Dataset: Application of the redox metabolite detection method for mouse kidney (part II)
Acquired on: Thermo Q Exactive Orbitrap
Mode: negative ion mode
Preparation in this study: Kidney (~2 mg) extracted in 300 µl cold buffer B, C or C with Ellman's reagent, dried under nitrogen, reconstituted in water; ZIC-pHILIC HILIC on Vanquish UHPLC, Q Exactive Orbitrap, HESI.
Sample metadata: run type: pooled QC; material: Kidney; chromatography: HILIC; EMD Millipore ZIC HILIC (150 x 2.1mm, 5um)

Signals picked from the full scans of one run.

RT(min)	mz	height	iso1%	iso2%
5.95	114.020	5.5e4	-	-
5.95	184.098	5.1e4	-	-
5.95	264.109	4.9e4	-	-
5.95	308.981	4.6e4	-	-
5.98	84.009	2.6e5	-	-
5.98	485.203	7.6e4	-	-
5.98	339.058	6.2e4	-	-
5.98	194.082	5.4e4	-	-
5.98	100.961	5.0e4	-	-
5.98	163.113	4.8e4	-	-
5.98	128.997	4.7e4	-	-
6.00	201.113	2.9e5	-	-
6.00	406.135	2.0e5	-	-
6.00	441.091	1.7e5	23	-
6.00	283.069	1.1e5	-	-
6.00	124.988	1.0e5	-	-
6.00	244.094	1.0e5	-	-
6.00	102.056	9.2e4	-	-
6.00	344.036	7.6e4	-	-
6.00	173.540	6.0e4	-	-
6.00	232.925	5.4e4	-	-
6.00	467.087	5.3e4	-	-
6.00	395.060	5.1e4	-	-
6.00	123.056	4.9e4	-	-
6.02	384.153	1.6e5	-	-
6.03	203.020	8.0e4	-	-
6.03	273.025	6.5e4	-	-
6.03	117.056	5.8e4	-	-
6.03	240.047	4.9e4	-	-
6.05	165.032	3.7e5	-	-
6.05	463.072	7.5e4	7	-
6.05	185.118	5.2e4	-	-
6.07	429.152	7.5e4	-	-
6.07	394.993	5.6e4	-	-
6.08	134.082	7.5e4	-	-
6.08	389.013	6.8e4	-	-
6.08	94.978	6.2e4	-	-
6.10	253.031	1.1e5	22	-
6.10	100.053	1.0e5	-	-
6.10	131.035	7.8e4	-	-
